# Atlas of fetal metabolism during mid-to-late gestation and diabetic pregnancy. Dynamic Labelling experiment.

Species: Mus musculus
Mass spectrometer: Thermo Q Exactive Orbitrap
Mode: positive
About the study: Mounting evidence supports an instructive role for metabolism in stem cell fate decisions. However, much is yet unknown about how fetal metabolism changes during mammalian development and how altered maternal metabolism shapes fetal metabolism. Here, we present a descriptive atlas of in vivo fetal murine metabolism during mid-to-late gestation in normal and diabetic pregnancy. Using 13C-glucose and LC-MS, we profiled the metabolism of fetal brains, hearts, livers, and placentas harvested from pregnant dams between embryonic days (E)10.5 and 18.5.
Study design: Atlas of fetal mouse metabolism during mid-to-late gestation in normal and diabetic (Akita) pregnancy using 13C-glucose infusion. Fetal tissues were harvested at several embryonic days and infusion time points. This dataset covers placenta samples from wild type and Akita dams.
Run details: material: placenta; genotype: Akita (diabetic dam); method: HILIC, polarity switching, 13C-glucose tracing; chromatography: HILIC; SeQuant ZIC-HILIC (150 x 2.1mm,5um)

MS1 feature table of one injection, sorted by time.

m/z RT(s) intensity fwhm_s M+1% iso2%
76.040 223 8.5e3 26 - -
228.084 223 3.2e3 17 - -
158.081 227 2.1e4 43 - -
172.152 227 2.0e4 30 - -
114.069 227 1.2e4 23 - -
231.107 227 1.2e4 23 - -
218.126 227 1.1e4 26 - -
110.071 227 1.1e4 40 - -
362.084 227 7.7e3 20 - -
226.106 227 5.9e3 84 - -
118.050 227 5.6e3 16 - -
179.125 227 4.6e3 74 - -
354.283 227 3.7e3 33 - -
230.138 230 6.9e4 40 15 -
158.110 230 5.6e4 13 - -
209.068 230 5.2e4 13 - -
332.330 230 4.5e4 33 24 -
270.314 230 3.7e4 30 20 -
146.117 230 3.7e4 33 - -
250.042 230 3.3e4 10 - -
115.063 230 2.6e4 23 - -
112.109 230 2.4e4 26 - -
113.109 230 2.1e4 46 - -
222.107 230 1.9e4 23 - -
206.102 230 1.8e4 26 - -
253.128 230 1.7e4 16 - -
310.138 230 1.6e4 37 - -
181.052 230 1.5e4 23 - -
417.196 230 1.3e4 16 - -
215.076 230 1.3e4 40 - -
163.042 230 1.2e4 20 - -
152.056 230 1.1e4 27 - -
186.075 230 1.1e4 30 - -
197.980 230 1.1e4 13 - -
188.091 230 1.0e4 46 - -
329.004 230 8.8e3 54 - -
110.060 230 8.3e3 33 - -
93.070 230 8.3e3 26 - -
161.095 230 7.6e3 26 - -
117.102 230 7.3e3 114 - -
167.069 230 7.2e3 13 - -
112.099 230 6.7e3 114 - -
112.124 230 4.1e3 27 - -
161.092 233 5.8e4 16 - -
187.107 233 5.5e4 23 - -
241.078 233 3.3e4 30 - -
112.108 233 3.2e4 53 - -
136.048 233 2.9e4 23 - -
248.063 233 2.6e4 20 - -
255.133 233 2.4e4 33 - -
217.117 233 2.4e4 23 - -
159.065 233 2.0e4 33 - -
124.087 233 1.5e4 47 - -
114.062 233 1.4e4 20 - -
192.138 233 1.2e4 73 - -
204.086 233 1.2e4 26 - -
212.074 233 1.1e4 33 - -
286.121 233 1.1e4 33 - -
186.087 233 9.4e3 23 - -
296.148 233 8.8e3 30 - -
188.054 233 7.4e3 13 - -
346.109 233 7.0e3 43 - -
149.080 233 7.0e3 16 - -
230.157 233 7.0e3 20 - -
171.062 233 6.9e3 16 - -
227.138 233 5.8e3 30 - -
100.039 233 5.4e3 43 - -
117.070 233 4.0e3 54 - -
198.087 236 6.0e4 26 11 -
113.034 236 2.1e4 20 - -
218.127 236 1.5e4 20 - -
202.070 236 1.4e4 26 - -
218.149 236 1.4e4 27 - -
267.133 236 1.2e4 20 - -
274.091 236 9.7e3 30 - -
80.948 236 9.7e3 26 - -
156.076 236 8.0e3 30 - -
153.127 236 5.2e3 74 - -
258.278 236 4.8e3 98 - -
88.076 240 7.1e4 23 - -
226.081 240 4.9e4 26 - -
159.114 240 3.5e4 23 - -
189.073 240 2.2e4 23 - -
173.092 240 1.2e4 26 - -
292.034 240 9.2e3 43 - -
366.209 240 7.1e3 130 - -
158.140 240 7.0e3 20 - -
112.120 240 6.5e3 43 - -
119.085 240 6.4e3 94 - -
112.051 243 6.4e4 47 - -
229.154 243 5.6e4 36 - -
191.102 243 3.1e4 26 - -
211.100 243 1.6e4 23 - -
315.226 243 1.3e4 20 - -
289.040 243 1.1e4 17 - -
146.925 243 1.1e4 36 - -
158.096 243 1.1e4 26 - -
601.331 243 8.8e3 20 - -
208.117 243 7.9e3 20 - -
169.085 243 6.8e3 94 - -
133.060 243 6.7e3 20 - -
314.016 243 5.2e3 26 - -
616.174 243 4.6e3 20 - -
137.040 246 6.6e4 16 - -
298.113 246 2.7e4 27 - -
137.038 246 2.5e4 16 - -
324.128 246 2.3e4 29 - -
141.065 246 1.9e4 26 - -
277.198 246 1.1e4 134 - -
256.087 246 9.6e3 23 - -
140.106 246 9.4e3 36 - -
320.095 246 9.2e3 17 - -
195.995 246 8.9e3 16 - -
202.991 246 7.5e3 17 - -
288.143 246 6.6e3 43 - -
401.246 246 6.3e3 43 - -
148.060 250 5.0e4 20 - -
295.065 250 4.5e4 20 - -
106.050 250 3.6e4 17 - -
119.035 250 2.8e4 13 - -
172.060 250 2.4e4 23 - -
312.110 250 2.4e4 33 - -
289.174 250 2.1e4 36 - -
212.086 250 2.0e4 16 - -
110.035 250 1.7e4 17 - -
220.949 250 1.2e4 20 - -
200.053 250 1.2e4 20 - -
86.909 250 1.2e4 33 - -
113.118 250 1.0e4 46 - -
88.040 250 1.0e4 17 - -
155.045 250 9.8e3 16 - -
196.096 250 9.5e3 33 - -
144.065 253 7.4e4 20 - -
268.139 253 6.7e4 13 - -
144.094 253 6.3e4 23 - -
280.138 253 6.0e4 23 - -
231.073 253 5.5e4 17 - -
146.059 253 4.9e4 23 - -
189.086 253 4.5e4 23 - -
94.065 253 4.0e4 20 - -
132.096 253 3.6e4 20 - -
171.076 253 3.4e4 20 - -
212.105 253 2.7e4 80 - -
212.084 253 2.7e4 30 - -
166.047 253 2.6e4 17 - -
120.044 253 2.5e4 17 - -
253.055 253 2.5e4 13 - -
222.013 253 2.3e4 17 - -
227.113 253 1.8e4 36 - -
148.096 253 1.7e4 20 - -
160.024 253 1.7e4 20 - -
262.127 253 1.6e4 16 - -
181.009 253 1.6e4 17 - -
174.054 253 1.3e4 17 - -
320.205 253 1.3e4 20 - -
211.068 253 1.2e4 23 - -
150.055 253 1.1e4 23 - -
286.158 253 1.1e4 20 - -
99.044 253 9.4e3 27 - -
83.086 253 7.8e3 23 - -
85.076 253 6.9e3 57 - -
222.112 253 6.9e3 33 - -
144.106 256 7.3e4 23 - -
300.288 256 4.8e4 17 - -
304.298 256 4.1e4 30 - -
163.086 256 3.2e4 13 - -
216.057 256 3.2e4 27 - -
213.122 256 3.0e4 33 - -
133.099 256 2.6e4 17 - -
129.066 256 2.6e4 20 - -
132.106 256 2.1e4 13 - -
302.304 256 2.1e4 20 - -
302.120 256 1.3e4 17 - -
370.232 256 1.2e4 20 - -
144.109 260 4.0e4 13 - -
329.141 260 2.1e4 13 - -
91.054 260 2.0e4 23 - -
147.076 260 1.4e4 13 - -
445.162 260 1.3e4 20 - -
244.111 260 1.1e4 17 - -
94.930 260 8.1e3 20 - -
192.039 263 3.0e4 13 - -
141.113 263 2.4e4 46 - -
250.079 263 1.6e4 13 - -
257.098 263 1.1e4 20 - -
421.171 266 2.8e4 17 - -
233.041 266 2.7e4 13 - -
266.052 266 2.5e4 13 - -
405.198 266 2.4e4 150 - -
219.169 266 2.3e4 13 - -
194.022 270 6.7e4 13 - -
147.056 270 6.3e4 13 - -
204.104 270 5.9e4 10 - -
139.050 270 4.2e4 26 - -
157.060 270 3.4e4 16 - -
102.055 273 7.3e4 33 - -
85.026 279 5.9e4 19 - -
176.091 285 5.4e4 12 - -
91.236 288 4.8e4 25 - -
245.185 300 7.2e4 22 - -
